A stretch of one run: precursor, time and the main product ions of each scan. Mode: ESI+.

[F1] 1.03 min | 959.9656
m/z,INTENSITY
101.004,51
181.009,47
360.395,51
800.823,46
810.630,63
841.230,50
847.998,47
945.767,46
958.013,56
959.965,999

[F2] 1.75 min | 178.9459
m/z,INTENSITY
53.957,82
100.082,90
101.003,999
102.005,75
102.994,150
126.010,125
132.005,115
134.959,65
135.122,79
139.970,86
147.012,84
159.969,84
160.007,73
162.977,134

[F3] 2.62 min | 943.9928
m/z,INTENSITY
251.177,41
395.380,42
413.272,37
555.760,41
708.915,49
752.625,42
761.376,41
809.796,39
848.658,38
851.623,51
940.992,41
943.993,999

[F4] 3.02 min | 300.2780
m/z,INTENSITY
124.994,65
139.034,68
145.081,78
158.129,88
160.080,88
173.130,65
176.988,63
182.106,74
184.069,62
197.978,77
198.076,63
199.111,80
209.151,68
226.068,80
258.253,68
263.128,69
272.132,68
279.083,71
280.095,63
298.148,136
298.189,81
300.278,999

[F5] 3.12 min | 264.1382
m/z,INTENSITY
105.073,90
106.062,74
120.977,100
177.089,76
193.094,98
194.093,211
195.111,151
196.120,97
203.093,84
208.112,106
213.171,95
220.112,223
221.119,142
223.101,146
225.867,77
234.131,76
236.111,118
236.140,179
237.147,83
248.141,90
253.086,76
264.137,999

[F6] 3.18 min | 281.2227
m/z,INTENSITY
99.047,108
111.854,88
121.062,88
127.051,94
141.068,83
151.123,334
165.092,96
165.141,88
194.093,104
203.136,158
205.130,271
206.130,85
211.142,125
224.106,119
237.122,113
252.906,83
253.144,85
261.067,98
262.131,115
263.126,110
279.197,104
281.222,999

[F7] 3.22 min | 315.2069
m/z,INTENSITY
95.048,92
105.070,140
123.098,76
134.983,64
137.100,87
141.145,59
145.868,103
149.061,64
161.061,64
162.971,67
185.056,66
185.112,71
208.213,62
211.133,81
214.102,76
235.125,72
237.107,61
239.072,69
245.131,69
297.104,67
313.108,67
315.206,999

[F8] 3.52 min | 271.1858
m/z,INTENSITY
117.066,52
123.968,49
132.944,48
141.066,71
145.044,66
145.097,49
178.171,52
181.130,55
182.129,50
186.043,50
186.975,56
194.992,53
207.176,49
213.944,51
217.141,70
217.191,52
229.081,57
236.161,64
243.900,58
255.132,59
269.139,92
271.188,999

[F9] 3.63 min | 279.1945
m/z,INTENSITY
139.039,340
149.024,318
161.109,340
163.111,424
172.082,371
189.159,333
190.918,431
195.018,386
203.102,999
207.108,386
209.079,651
210.095,325
221.123,325
223.098,454
237.114,969
239.984,325
252.147,674
258.079,333
263.195,825
264.201,325
277.161,348
279.194,484

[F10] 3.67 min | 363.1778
m/z,INTENSITY
165.054,294
166.065,118
166.104,103
199.071,96
205.083,361
206.083,160
207.100,999
232.083,103
237.070,149
245.111,279
261.147,121
277.108,129
299.124,191
301.134,129
315.120,103
317.135,682
318.141,196
319.148,290
320.152,183
329.172,215
361.235,124
363.178,168

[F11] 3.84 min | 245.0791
m/z,INTENSITY
111.045,81
132.970,69
140.158,68
154.064,105
176.935,71
178.998,82
187.962,79
189.164,81
197.119,89
198.036,65
198.146,68
203.105,113
212.082,73
212.988,65
217.126,74
219.166,73
220.078,71
227.064,69
227.182,81
231.068,66
233.200,82
245.078,999

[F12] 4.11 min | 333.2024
m/z,INTENSITY
110.077,84
125.060,151
131.090,154
135.080,91
143.088,104
145.099,97
149.095,112
157.102,102
161.096,101
175.120,84
177.088,91
189.090,101
207.037,97
229.122,178
247.094,196
295.165,152
297.196,86
313.174,117
314.184,115
315.197,92
331.188,243
333.201,999

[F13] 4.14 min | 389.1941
m/z,INTENSITY
151.038,198
189.055,122
190.101,122
191.068,999
193.083,272
203.106,130
204.112,169
205.084,161
231.100,115
233.113,175
239.105,315
245.115,512
246.118,161
285.152,333
286.155,178
303.118,285
325.140,166
343.151,907
344.153,302
345.162,146
355.187,163
389.194,337

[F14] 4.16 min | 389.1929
m/z,INTENSITY
118.039,155
151.036,214
179.068,209
190.098,174
191.067,919
193.085,371
205.081,284
227.111,154
231.099,185
245.116,553
271.133,212
285.113,212
285.145,474
286.146,128
287.166,130
303.122,606
325.140,413
326.146,130
343.151,999
345.163,300
355.185,274
389.189,293

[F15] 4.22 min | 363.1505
m/z,INTENSITY
95.090,74
151.033,77
151.073,74
179.063,77
183.120,91
191.137,90
202.107,88
206.131,177
207.101,153
208.984,77
220.110,86
247.128,84
273.048,75
275.193,79
277.109,104
345.206,77
345.245,98
346.208,155
347.199,97
361.198,75
361.242,79
363.151,999

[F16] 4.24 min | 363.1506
m/z,INTENSITY
121.066,74
195.112,93
205.134,59
206.128,109
207.099,58
211.063,62
221.118,60
233.942,72
245.073,68
277.104,63
282.074,59
298.962,68
302.147,64
306.205,59
319.156,60
331.189,92
340.082,75
345.199,112
347.188,68
360.256,127
361.166,89
363.152,999

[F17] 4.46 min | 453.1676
m/z,INTENSITY
155.979,45
175.031,53
216.133,42
220.935,48
251.098,42
257.206,42
279.123,48
280.108,70
283.060,56
291.062,54
312.245,42
317.114,48
376.253,46
394.672,63
408.181,60
450.244,48
451.021,69
451.241,57
453.166,999

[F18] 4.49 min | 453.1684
m/z,INTENSITY
105.068,55
138.973,68
165.130,55
172.134,75
173.133,55
244.059,54
252.064,55
277.175,52
285.063,51
297.131,50
320.049,55
323.275,54
356.130,56
365.236,62
367.186,54
368.159,55
373.221,51
391.216,120
393.214,58
404.107,60
450.269,52
453.170,999

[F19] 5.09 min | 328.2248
m/z,INTENSITY
66.007,11
105.073,10
117.068,18
119.086,12
134.983,10
201.118,17
202.094,14
203.067,32
203.104,54
214.171,13
243.099,144
244.099,31
244.142,85
259.144,12
261.147,16
275.200,11
277.188,10
283.124,10
285.145,46
285.277,13
326.105,13
328.225,999

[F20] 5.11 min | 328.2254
m/z,INTENSITY
119.090,12
121.101,11
162.063,20
166.088,9
171.119,19
173.096,16
177.087,13
202.097,14
203.070,23
203.103,102
243.100,68
243.134,13
244.100,15
244.144,112
271.182,10
283.131,11
285.144,59
286.150,13
288.202,13
311.162,11
322.736,10
328.226,999

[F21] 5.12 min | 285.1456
m/z,INTENSITY
105.069,229
109.102,377
114.090,223
116.065,255
117.070,659
119.087,234
128.142,223
131.083,999
146.908,207
149.095,223
161.129,229
167.067,207
173.131,643
175.147,733
200.134,213
200.154,260
211.069,292
220.905,223
222.019,239
238.095,244
283.108,239
283.168,260

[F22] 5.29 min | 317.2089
m/z,INTENSITY
105.068,39
145.095,39
149.095,39
161.095,64
171.112,47
180.955,50
185.116,37
191.148,57
201.050,40
203.150,41
223.070,37
231.174,38
253.846,43
273.226,37
285.181,73
286.188,68
287.161,41
297.179,40
299.191,99
302.175,54
315.196,113
317.210,999

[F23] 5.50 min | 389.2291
m/z,INTENSITY
133.103,74
147.000,79
154.083,82
187.032,91
193.074,84
205.000,81
215.145,72
249.140,74
257.117,72
261.009,82
279.229,81
286.096,74
293.195,76
305.138,82
309.201,95
310.201,89
326.669,86
329.138,140
339.117,102
343.155,92
360.977,79
389.229,999

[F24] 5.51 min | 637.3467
m/z,INTENSITY
120.957,87
121.029,104
153.018,100
165.051,122
179.075,126
205.080,154
209.047,98
213.127,150
217.132,104
285.142,115
313.175,141
329.183,92
330.166,87
330.306,87
331.187,999
332.190,187
350.220,102
354.172,87
358.220,89
375.146,118
388.163,96
525.196,85

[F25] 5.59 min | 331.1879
m/z,INTENSITY
116.997,55
121.029,52
146.075,59
153.051,85
161.056,54
163.034,56
165.052,999
165.089,46
166.056,50
202.098,60
204.111,92
205.083,197
213.124,100
233.112,57
244.142,86
245.112,133
246.119,69
246.158,215
257.109,73
285.146,49
313.177,182
331.189,274

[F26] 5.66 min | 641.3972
m/z,INTENSITY
116.999,112
148.071,128
199.032,101
227.101,121
245.878,117
246.159,419
268.141,168
297.147,112
313.170,101
331.186,395
332.184,121
333.203,999
333.257,154
334.208,254
335.159,139
335.184,161
335.220,106
353.178,205
353.229,110
355.181,419
356.192,139
357.250,101

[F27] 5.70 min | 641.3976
m/z,INTENSITY
206.128,63
207.099,149
246.158,217
247.162,47
268.137,49
287.161,126
315.191,93
331.188,112
333.204,999
334.208,180
337.169,41
355.184,170
356.188,43

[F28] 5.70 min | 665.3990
m/z,INTENSITY
116.989,100
145.024,92
173.056,101
215.058,68
217.078,84
227.097,147
229.079,115
253.073,68
267.133,168
268.139,142
285.141,105
286.155,68
297.145,167
313.175,69
335.225,91
337.175,277
353.170,101
354.169,88
355.186,999
356.189,256
357.198,119
376.242,70

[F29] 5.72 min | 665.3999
m/z,INTENSITY
116.994,50
174.064,74
187.071,60
190.058,45
227.101,97
229.079,109
231.099,56
253.115,49
267.132,64
268.138,149
285.147,59
309.146,48
333.201,106
337.178,121
353.169,73
355.185,999
356.188,300
357.195,78
358.196,45
360.249,53
377.235,45
663.380,71

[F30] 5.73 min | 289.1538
m/z,INTENSITY
123.116,68
133.100,78
135.122,84
137.098,68
143.086,69
147.102,87
149.097,69
151.028,81
155.108,235
159.122,112
171.980,72
174.093,78
181.122,78
183.134,78
205.199,68
209.151,101
233.087,72
249.153,74
251.203,115
273.184,152
287.162,306
289.154,999

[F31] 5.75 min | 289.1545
m/z,INTENSITY
109.100,80
110.105,57
113.089,57
123.076,58
153.129,63
155.107,296
159.115,61
173.116,97
174.124,61
175.098,62
175.115,65
199.060,58
209.158,58
231.141,60
237.094,66
237.162,58
251.199,72
273.220,85
275.202,78
287.163,250
287.208,70
289.153,999

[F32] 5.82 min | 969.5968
m/z,INTENSITY
223.064,112
229.077,250
251.098,111
269.107,213
291.126,207
309.136,171
331.158,928
332.158,148
333.168,106
337.175,192
349.168,999
355.186,427
367.177,370
371.161,124
503.269,180
543.297,231
544.294,127
623.359,143
641.372,124
659.379,105
663.382,132
665.400,239

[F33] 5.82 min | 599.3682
m/z,INTENSITY
105.072,172
155.085,96
159.114,159
173.130,196
207.100,289
257.189,216
259.210,109
275.201,585
276.199,132
277.219,181
289.154,999
291.193,129
293.212,338
309.207,191
310.203,123
315.197,223
315.228,116
317.205,100
333.203,612
334.203,110
391.287,131
585.408,105

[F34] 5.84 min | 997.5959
m/z,INTENSITY
245.109,178
257.110,229
269.114,178
309.147,185
315.122,290
337.174,350
349.165,287
355.185,503
357.204,176
361.176,218
367.178,165
373.188,170
374.170,181
377.171,337
379.181,773
687.382,999
688.390,599
689.349,226
689.370,178
689.386,163
690.407,168
691.420,168

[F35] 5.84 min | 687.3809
m/z,INTENSITY
149.034,90
188.997,80
207.095,77
208.076,82
251.102,170
269.110,120
291.129,107
292.143,182
309.129,160
311.149,78
333.135,93
355.185,118
357.207,224
358.209,123
375.214,162
376.255,137
377.234,112
378.240,83
379.187,999
380.193,269
408.142,82
687.377,87

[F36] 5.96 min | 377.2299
m/z,INTENSITY
111.036,93
157.097,91
167.105,89
205.103,91
207.011,95
262.055,91
262.153,93
263.161,117
270.060,91
275.202,99
281.111,97
288.202,95
290.184,156
291.145,121
324.192,106
331.186,268
332.194,180
359.223,104
374.240,108
375.211,216
375.257,227
377.228,999

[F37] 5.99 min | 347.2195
m/z,INTENSITY
105.072,79
115.951,57
134.974,62
142.085,63
167.085,58
169.015,73
183.120,60
185.115,66
211.063,57
227.053,60
233.163,71
251.152,55
265.137,76
271.118,70
275.074,60
276.191,58
291.130,65
329.145,57
329.275,57
344.242,57
345.200,85
347.220,999

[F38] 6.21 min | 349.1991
m/z,INTENSITY
110.972,11
121.101,11
127.072,11
176.113,11
183.031,11
184.061,12
187.144,16
205.047,14
205.117,17
223.998,11
237.134,11
270.015,12
273.140,16
283.205,12
286.092,14
292.167,11
292.233,12
325.243,16
325.283,11
334.690,14
347.220,131
349.198,999

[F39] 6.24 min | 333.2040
m/z,INTENSITY
125.096,76
128.065,68
135.077,178
142.076,70
146.038,73
156.089,84
165.053,999
166.057,123
167.107,89
203.135,76
206.127,724
207.100,275
212.160,123
218.083,78
235.128,89
246.160,118
257.187,76
287.160,219
300.713,79
315.192,74
317.202,76
333.203,401

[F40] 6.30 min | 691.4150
m/z,INTENSITY
118.016,40
151.039,93
228.107,66
269.112,55
349.199,52
350.200,49
357.202,141
358.207,115
359.218,999
360.221,194
379.184,128
380.185,47
381.200,64
550.222,40

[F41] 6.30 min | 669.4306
m/z,INTENSITY
135.077,127
151.038,80
191.066,88
206.128,300
207.134,98
227.101,86
228.112,391
246.118,74
247.151,94
257.108,62
317.211,80
333.207,106
335.220,999
336.225,180
337.174,93
339.190,161
349.201,67
355.158,71
357.202,796
358.203,174
359.219,915
360.220,241

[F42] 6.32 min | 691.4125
m/z,INTENSITY
151.035,119
173.016,161
191.115,83
228.113,141
245.110,130
258.120,84
313.178,94
339.185,111
340.189,131
355.189,144
357.204,762
358.207,194
359.219,999
360.221,222
361.178,124
376.253,94
379.184,191
379.251,80
380.187,123
381.200,123
612.277,86
689.375,97

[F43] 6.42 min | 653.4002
m/z,INTENSITY
186.060,97
189.087,144
193.083,234
208.102,107
209.110,99
229.081,139
233.114,171
241.078,106
273.150,111
319.188,355
335.216,207
339.191,154
341.168,999
342.173,236
343.172,109
343.222,137
357.201,684
358.205,143
359.219,837
360.224,193
361.232,402
593.313,105

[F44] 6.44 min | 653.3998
m/z,INTENSITY
103.984,64
189.091,53
193.085,69
219.104,79
229.085,84
230.128,82
231.130,83
233.114,71
247.129,68
271.130,148
273.142,86
319.188,500
320.189,218
321.189,53
341.170,608
342.167,58
342.219,86
357.202,306
358.209,54
359.219,999
360.221,186
361.234,268

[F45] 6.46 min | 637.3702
m/z,INTENSITY
151.118,75
171.047,63
186.063,109
191.104,104
211.147,156
219.105,63
241.079,82
257.066,70
295.227,71
298.168,70
322.239,63
323.156,80
325.210,89
336.227,126
341.170,999
342.175,535
343.225,152
344.232,92
349.198,109
349.237,83
353.157,112
637.378,117

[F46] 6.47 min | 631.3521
m/z,INTENSITY
206.127,87
207.099,139
219.099,45
247.131,67
317.149,47
317.208,122
318.214,44
319.188,999
320.191,99
333.203,43
335.156,150
335.218,418
336.223,100
353.161,86
371.174,53
631.344,73

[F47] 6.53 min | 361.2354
m/z,INTENSITY
131.085,14
135.076,9
150.063,10
157.817,8
189.090,15
199.144,10
201.092,8
215.140,8
230.128,45
231.135,9
232.144,8
241.083,8
271.131,170
272.132,43
293.150,9
300.227,10
301.215,8
341.206,18
342.218,11
359.220,160
359.279,14
361.236,999

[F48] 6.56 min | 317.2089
m/z,INTENSITY
130.075,76
133.100,78
136.088,84
145.098,83
147.117,149
159.117,119
161.096,94
167.961,83
197.069,84
203.144,97
213.168,86
215.107,92
217.160,76
219.102,101
221.150,87
253.200,89
283.197,73
299.199,78
300.214,86
301.215,256
315.230,127
317.207,999

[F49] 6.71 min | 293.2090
m/z,INTENSITY
121.099,39
123.120,43
129.058,44
131.087,40
149.132,48
151.153,49
160.132,82
161.104,48
171.105,39
179.158,39
189.111,46
193.125,54
195.138,65
229.106,43
233.863,43
235.140,44
239.063,44
247.205,74
259.205,54
277.222,107
278.221,90
293.208,999

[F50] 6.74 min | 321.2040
m/z,INTENSITY
119.085,167
133.102,161
137.060,159
139.076,159
144.085,149
147.121,149
155.085,157
171.120,161
191.143,175
201.127,163
207.095,177
217.129,195
219.139,247
275.206,259
283.205,167
284.216,157
301.214,577
302.221,239
303.229,489
319.188,277
319.231,933
321.202,999

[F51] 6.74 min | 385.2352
m/z,INTENSITY
97.910,32
145.102,32
169.061,32
175.072,54
178.084,34
217.084,221
218.085,51
246.134,33
257.113,62
275.200,48
284.798,34
285.144,36
298.192,41
299.204,33
339.194,153
340.197,43
341.879,32
365.200,55
367.221,39
383.217,116
383.275,44
385.234,999

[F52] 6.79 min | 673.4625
m/z,INTENSITY
149.093,99
191.068,417
192.069,90
215.142,51
235.129,190
257.111,89
337.235,488
338.239,89
341.208,230
357.194,49
359.218,999
360.222,304
361.234,521
362.237,74
363.250,46

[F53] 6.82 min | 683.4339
m/z,INTENSITY
125.112,45
143.090,56
160.085,54
277.082,44
301.154,45
341.204,182
343.228,86
345.240,59
350.250,77
361.235,92
362.247,55
363.212,145
363.247,145
363.390,47
364.216,89
364.249,87
367.182,59
371.158,107
371.214,68
371.953,48
385.233,69
683.434,999

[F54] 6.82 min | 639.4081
m/z,INTENSITY
143.074,41
257.109,65
273.121,42
279.067,41
279.231,91
283.175,44
295.186,45
303.238,47
319.234,42
337.237,44
341.206,52
343.217,62
344.231,97
359.221,54
361.238,82
363.253,88
364.255,68
553.283,59
555.319,43
591.226,44
636.464,43
639.406,999

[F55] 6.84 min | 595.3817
m/z,INTENSITY
137.135,72
161.144,77
168.976,80
197.049,65
199.147,79
235.132,92
245.229,74
249.210,74
279.191,172
280.228,87
313.122,74
319.253,65
331.184,100
341.202,72
357.198,65
383.137,87
404.179,69
449.336,77
467.265,67
509.277,131
548.287,69
595.378,999

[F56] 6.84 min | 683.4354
m/z,INTENSITY
110.951,83
175.068,73
201.002,80
201.121,73
234.018,73
334.195,80
337.232,109
341.206,80
343.218,87
348.279,73
360.266,87
361.230,117
362.231,94
363.214,321
363.251,240
364.214,117
366.202,98
369.237,90
371.168,95
383.227,72
639.387,75
683.434,999

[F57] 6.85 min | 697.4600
m/z,INTENSITY
177.053,103
257.111,85
315.193,77
341.210,79
343.224,112
359.217,532
360.220,121
361.234,999
362.239,196
363.216,160
363.249,164
364.222,73
365.207,169
367.224,128
368.232,74
381.200,125
382.204,76
383.218,724
384.222,140
385.236,806
386.239,248
695.449,97

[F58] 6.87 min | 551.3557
m/z,INTENSITY
142.061,44
188.060,44
199.091,49
229.073,51
232.098,65
235.146,58
261.099,53
294.150,46
304.108,50
317.174,49
318.154,52
335.163,46
353.147,48
373.167,44
382.023,59
425.214,60
425.269,52
437.143,44
465.243,53
465.288,45
540.504,71
551.355,999

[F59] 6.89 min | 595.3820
m/z,INTENSITY
184.107,50
189.008,46
191.198,44
199.088,41
209.133,46
210.968,42
217.047,47
227.131,47
245.157,45
258.088,45
342.199,41
343.002,41
359.214,51
375.192,41
383.144,47
505.090,45
537.277,44
541.258,43
566.289,59
569.314,50
583.359,42
595.380,999

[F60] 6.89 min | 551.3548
m/z,INTENSITY
112.048,36
127.054,49
143.088,42
156.071,52
186.094,36
195.070,37
201.074,36
213.119,36
214.130,36
215.098,45
231.095,38
253.165,37
255.075,33
288.007,37
313.041,45
381.082,43
465.252,43
505.869,33
513.327,34
527.004,36
533.452,37
551.353,999

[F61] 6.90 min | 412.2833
m/z,INTENSITY
122.097,97
166.093,71
177.124,226
195.099,56
198.088,80
211.069,56
216.177,57
217.069,85
268.165,109
269.172,167
313.203,61
319.225,152
337.236,999
338.212,66
339.209,81
344.231,65
369.182,77
374.236,55
387.183,68
389.187,86
394.270,82
412.281,379

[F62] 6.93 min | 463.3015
m/z,INTENSITY
177.131,75
210.081,83
215.084,67
237.125,102
245.157,77
256.935,69
257.104,54
267.141,67
270.198,85
273.143,100
311.170,71
323.136,67
335.189,67
337.159,127
341.199,62
366.202,73
371.209,75
372.218,81
375.183,56
392.212,67
393.309,69
463.301,999

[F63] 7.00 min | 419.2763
m/z,INTENSITY
143.086,54
156.036,54
177.121,87
203.013,74
206.159,61
207.101,60
208.098,57
219.847,55
221.134,65
254.053,60
270.188,60
291.120,54
319.188,53
319.224,83
321.239,88
333.213,91
337.242,53
371.351,64
375.196,64
379.212,61
387.697,53
419.277,999

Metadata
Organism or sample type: Cyanobacteria
Acquired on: maXis
Preparation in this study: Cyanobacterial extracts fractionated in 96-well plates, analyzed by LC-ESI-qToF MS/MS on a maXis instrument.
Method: LC-ESI-qToF MS/MS, maXis
Title: Cyanobacteria
Repository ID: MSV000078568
